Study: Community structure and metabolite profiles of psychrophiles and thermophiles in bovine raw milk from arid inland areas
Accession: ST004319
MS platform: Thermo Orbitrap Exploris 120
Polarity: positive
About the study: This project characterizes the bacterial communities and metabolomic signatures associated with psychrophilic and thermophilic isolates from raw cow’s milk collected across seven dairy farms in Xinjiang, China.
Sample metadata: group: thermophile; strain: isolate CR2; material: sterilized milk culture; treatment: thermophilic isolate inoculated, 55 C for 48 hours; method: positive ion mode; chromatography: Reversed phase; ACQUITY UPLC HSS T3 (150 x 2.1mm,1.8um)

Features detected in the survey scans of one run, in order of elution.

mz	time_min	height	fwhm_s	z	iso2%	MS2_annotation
560.8717	0.72	1.3e6	2	1	-
628.8591	0.72	1.1e6	2	1	7
696.8462	0.72	9.9e5	2	1	-
544.8949	0.72	8.5e5	2	1	19
440.8704	0.72	7.9e5	3	1	28
764.8339	0.72	7.6e5	1	1	-
832.8211	0.72	6.9e5	1	1	-
612.8822	0.72	6.4e5	2	1	22
900.8088	0.72	5.9e5	1	-	-
226.9518	0.73	2.1e7	2	1	1
430.9142	0.73	6.0e6	2	1	3
158.9645	0.73	5.2e6	2	-	-
362.9268	0.73	5.2e6	2	1	3
242.9257	0.73	5.0e6	2	1	7
498.9017	0.73	4.5e6	2	1	3
566.8892	0.73	3.7e6	2	1	4
634.8766	0.73	3.0e6	2	1	4
702.8638	0.73	2.5e6	2	1	4
446.8882	0.73	2.3e6	2	1	8
770.8513	0.73	2.0e6	2	1	-
378.9007	0.73	2.0e6	2	-	-
838.8390	0.73	1.5e6	2	1	-
304.8953	0.73	1.3e6	3	-	-
294.9392	0.73	1.3e6	2	-	-
650.8506	0.73	1.2e6	2	1	10
718.8377	0.73	1.1e6	1	1	14
906.8272	0.73	1.1e6	2	1	-
854.8131	0.73	8.2e5	1	1	10
974.8154	0.73	7.4e5	1	1	-
922.8008	0.73	6.9e5	1	1	10
372.8829	0.73	6.7e5	2	-	-
508.8577	0.73	6.1e5	2	1	23
514.8756	0.73	1.7e6	2	1	9
582.8632	0.73	1.4e6	2	1	9
786.8254	0.73	1.0e6	1	1	11
174.9382	0.73	7.8e5	2	-	-
310.9133	0.73	7.1e5	2	-	-
253.9099	0.74	5.8e5	3	-	-
167.0738	0.75	6.9e5	3	-	-
104.1071	0.76	7.4e6	3	1	-	C5H14NO+
113.9637	0.76	1.5e6	1	-	-
158.9614	0.77	3.8e6	3	1	-
353.0921	0.77	6.5e5	2	2	-
130.9665	0.77	5.9e5	3	-	-
100.5100	0.77	5.8e5	2	-	-
851.2644	0.77	1.4e6	2	1	11
186.9564	0.77	1.2e6	3	-	-
433.0936	0.77	8.0e5	2	-	-
114.9716	0.77	5.9e5	3	-	-
527.1586	0.78	8.4e6	2	1	6
689.2113	0.78	4.1e6	2	1	8
396.0352	0.78	1.8e6	3	1	4
211.5523	0.78	1.6e6	2	2	-
455.1167	0.78	1.5e6	2	1	-
203.5635	0.78	1.2e6	2	2	-
543.1324	0.78	1.1e6	2	1	13
442.0406	0.78	8.9e5	2	-	-
558.0881	0.78	8.7e5	3	1	-
443.0483	0.78	7.8e5	2	1	26
220.5387	0.78	7.4e5	3	-	-
272.0655	0.78	6.1e5	2	2	-
365.1057	0.78	3.4e7	2	1	3
439.1425	0.78	6.9e6	2	1	5
381.0796	0.78	4.2e6	2	1	7
219.5384	0.78	1.4e6	2	2	-
361.0783	0.78	6.9e5	3	2	-
181.0585	0.78	6.8e5	2	-	-
707.2220	0.79	2.3e6	2	1	8
354.1085	0.79	1.7e6	2	2	-
362.0973	0.79	1.7e6	2	2	-
738.1511	0.79	1.5e6	2	1	12
522.2032	0.79	1.4e6	3	1	7
371.0844	0.79	1.2e6	2	2	-
456.0565	0.79	9.5e5	2	1	-
443.1235	0.79	6.6e5	2	2	-
140.0683	0.79	2.8e7	1	1	-
293.0636	0.79	3.4e6	2	1	9
156.0423	0.79	3.3e6	1	-	-
370.0834	0.79	2.9e6	2	2	-
281.0707	0.79	2.7e6	2	2	-
273.0820	0.79	2.0e6	2	2	-
280.0517	0.79	1.5e6	2	2	-
541.1416	0.79	1.5e6	2	2	-
482.1847	0.79	1.2e6	2	1	-
233.9823	0.79	1.1e6	3	-	-
451.1098	0.79	1.0e6	2	2	-
685.2383	0.79	1.0e6	2	1	-
444.1406	0.79	8.1e5	2	2	-
130.5258	0.79	7.1e5	2	-	-
205.0685	0.79	6.8e5	2	-	-
487.1665	0.79	6.6e5	2	-	-
277.0897	0.80	2.1e7	2	1	2
360.1505	0.80	9.9e6	3	1	3
203.0529	0.80	9.0e6	2	1	-
257.1475	0.80	4.8e6	1	-	-	C10H22N2NaO4+
394.1687	0.80	4.7e6	1	1	-
576.0988	0.80	2.4e6	2	1	8
460.1153	0.80	2.2e6	2	2	-
452.1291	0.80	1.4e6	2	2	-
199.0252	0.80	1.1e6	2	2	-
